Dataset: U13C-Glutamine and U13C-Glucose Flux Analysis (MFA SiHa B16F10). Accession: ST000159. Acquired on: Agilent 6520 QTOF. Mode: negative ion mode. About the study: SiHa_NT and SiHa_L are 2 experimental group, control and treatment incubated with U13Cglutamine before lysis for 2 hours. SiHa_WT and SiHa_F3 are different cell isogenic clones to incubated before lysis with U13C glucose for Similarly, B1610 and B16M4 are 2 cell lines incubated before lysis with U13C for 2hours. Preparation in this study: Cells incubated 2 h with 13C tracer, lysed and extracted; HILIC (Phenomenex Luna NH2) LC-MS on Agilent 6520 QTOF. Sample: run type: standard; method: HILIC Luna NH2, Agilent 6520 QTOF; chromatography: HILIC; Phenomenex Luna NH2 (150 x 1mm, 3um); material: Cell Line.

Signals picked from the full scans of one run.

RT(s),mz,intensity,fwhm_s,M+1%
167,239.060,4.8e4,14,22
167,91.023,9.2e3,15,8
168,165.041,4.0e4,12,13
168,223.029,3.4e4,13,20
168,149.010,7.8e3,14,11
170,687.581,1.1e4,13,59
170,112.986,8.5e3,7,-
171,381.207,3.2e3,12,-
172,368.189,3.1e3,21,-
173,230.987,4.8e3,32,-
173,367.191,4.0e3,11,-
174,174.957,1.0e4,19,-
174,299.203,7.7e3,10,26
174,301.219,4.0e3,11,22
177,377.273,4.3e3,45,-
181,323.222,7.7e3,16,-
184,255.235,3.8e4,16,-
184,466.322,3.6e3,13,-
184,483.299,3.4e3,45,-
185,497.316,1.1e4,43,-
185,454.272,3.3e3,32,-
186,351.225,1.2e4,8,-
186,467.311,5.4e3,18,-
186,480.289,4.0e3,37,-
187,407.282,5.7e3,137,31
188,471.298,1.2e4,335,-
188,256.238,6.7e3,16,-
189,429.203,8.7e3,17,30
189,481.315,4.0e3,17,-
189,498.316,3.5e3,32,-
191,472.300,3.8e3,73,-
196,494.352,4.3e3,12,-
197,283.266,6.7e4,17,20
198,379.254,2.2e4,17,24
198,430.300,4.2e3,16,35
199,495.339,1.1e4,20,37
199,509.351,6.3e3,20,37
199,496.337,3.8e3,17,-
200,457.232,2.1e4,18,33
217,997.027,3.4e3,9,-
220,239.914,5.0e3,103,-
221,193.909,3.9e3,321,-
222,207.070,3.3e3,197,-
225,172.958,1.3e4,329,-
227,271.086,4.9e3,77,21
237,154.948,4.9e3,327,-
238,265.149,1.6e4,192,-
239,193.907,3.6e3,10,-
241,257.072,4.1e3,15,-
300,293.178,5.0e3,21,-
300,174.957,3.3e3,219,-
302,999.928,4.2e3,214,23
302,997.019,4.0e3,88,-
309,345.016,3.2e3,140,-
312,956.984,5.1e3,8,-
312,997.020,4.3e3,26,20
312,982.997,3.3e3,207,-
316,255.234,4.0e3,15,-
321,407.282,3.7e3,157,-
324,805.988,1.1e4,50,-
327,242.176,7.5e3,20,18
327,497.317,5.4e3,9,-
331,372.868,3.4e3,196,-
335,255.234,4.3e3,186,-
336,257.073,6.0e3,256,-
336,956.980,5.7e3,155,-
338,283.265,4.3e3,122,-
342,430.837,3.6e3,231,-
343,957.979,8.6e3,12,-
343,293.892,5.3e3,219,-
343,997.021,3.8e3,169,-
344,545.229,3.7e3,305,-
349,371.869,3.2e3,172,-
352,370.869,1.1e4,153,-
352,274.882,3.4e3,233,-
356,232.924,1.2e4,8,-
358,312.988,5.6e3,204,-
360,193.055,4.2e3,294,-
362,370.870,1.1e4,150,-
364,407.285,3.6e3,9,-
384,310.906,8.7e3,11,-
385,412.827,3.6e3,250,-
389,805.991,1.1e4,150,-
389,968.013,4.9e3,152,15
389,321.870,3.2e3,150,-
395,253.022,3.2e3,239,-
445,352.859,7.9e3,250,-
452,292.892,2.3e4,302,23
460,294.890,4.3e3,303,-
461,390.967,4.0e3,258,-
471,497.314,5.8e3,178,-
473,257.072,6.1e3,44,15
476,283.266,4.1e3,49,-
484,271.086,4.8e3,244,20
487,331.000,3.4e3,231,-
489,312.989,5.3e3,58,-
496,253.021,3.2e3,44,-
497,956.983,4.3e3,34,-
503,232.925,1.3e4,307,-
503,407.282,3.9e3,44,-
505,345.016,3.5e3,92,-
506,310.903,1.0e4,302,-
526,957.975,8.5e3,220,-
527,471.298,1.0e4,142,31
528,119.036,8.7e3,167,-
530,407.282,4.3e3,136,-
531,266.151,3.3e3,14,-
531,207.070,3.2e3,151,-
533,497.314,5.8e3,122,39
537,968.012,4.9e3,214,-
537,283.265,4.6e3,146,-
542,966.007,1.3e5,206,20
542,805.990,1.1e4,211,20
542,997.020,4.0e3,166,23
542,1001.926,3.9e3,166,-
543,255.234,4.9e3,168,-
548,193.909,5.7e3,135,-
549,271.086,5.8e3,127,-
551,239.914,5.2e3,159,-
551,145.942,3.6e3,107,-
556,175.044,1.8e4,203,-
559,257.072,7.2e3,195,-
561,996.017,1.5e4,214,-
572,193.054,5.4e3,159,-
573,571.244,3.2e3,86,-
575,271.886,3.9e3,176,18
593,265.149,2.3e4,198,-
599,266.152,3.8e3,163,-
601,234.925,4.4e3,7,-
618,968.007,3.8e3,6,25
642,330.999,8.1e3,382,-
644,429.202,3.3e3,117,-
650,313.989,3.8e3,141,-
654,372.947,3.6e3,9,-
660,391.967,3.7e3,308,-
665,253.021,7.0e3,201,-
671,345.015,7.5e3,648,-
671,545.228,5.0e3,318,-
680,390.966,1.3e4,160,-
691,312.988,1.5e4,169,-
702,394.905,3.4e3,78,-
716,551.771,6.4e3,68,-
716,276.880,3.8e3,86,-
720,214.915,5.3e3,104,-
721,491.804,1.1e4,60,-
723,430.837,3.6e4,75,-
723,404.982,4.9e3,313,-
724,373.868,4.4e3,76,-
729,966.002,8.7e4,6,-
729,955.977,1.5e4,228,23
729,432.832,1.1e4,11,29
729,321.867,9.1e3,9,-
729,373.866,4.4e3,6,-
729,391.965,4.0e3,30,-
730,334.937,3.2e3,17,-
734,450.934,6.0e3,191,35
737,214.916,5.8e3,8,-
741,253.021,5.0e3,68,-
743,966.006,8.4e4,218,-
755,441.804,3.1e3,61,-
762,295.893,5.1e3,10,-
771,390.966,1.2e4,212,-
782,257.072,3.5e3,75,-
787,334.939,3.5e3,150,-
788,265.149,7.8e3,89,-
794,441.803,3.4e3,57,-
799,313.989,3.3e3,49,-
802,253.022,4.2e3,74,-
807,397.867,4.0e3,105,-
813,363.826,5.4e3,303,-
814,322.868,4.0e3,127,-
815,321.869,1.0e4,635,-
815,629.753,7.2e3,10,-
821,450.933,5.4e3,57,46
825,535.812,3.4e3,61,-
829,671.708,3.2e3,49,-
831,381.836,4.0e3,598,-
832,256.962,7.2e3,253,-
833,334.849,3.3e3,49,-
833,594.780,3.2e3,74,-
838,398.863,3.1e3,13,-
842,276.880,7.0e3,136,-
842,422.992,3.3e3,350,-
843,258.926,3.6e3,91,-
844,334.938,4.0e3,72,-
844,338.898,3.9e3,108,-
844,340.878,3.5e3,197,-
846,373.868,8.5e3,156,-
846,275.881,8.4e3,129,-
851,394.907,3.9e3,165,-
852,441.804,3.3e3,50,-
852,672.719,3.2e3,55,46
855,494.800,3.7e3,121,-
855,334.850,3.3e3,29,-
857,509.813,4.1e3,129,-
863,450.933,5.6e3,82,-
863,475.844,4.3e3,117,-
865,395.878,3.7e3,119,-
865,631.748,3.5e3,80,63
867,432.835,2.1e4,151,-
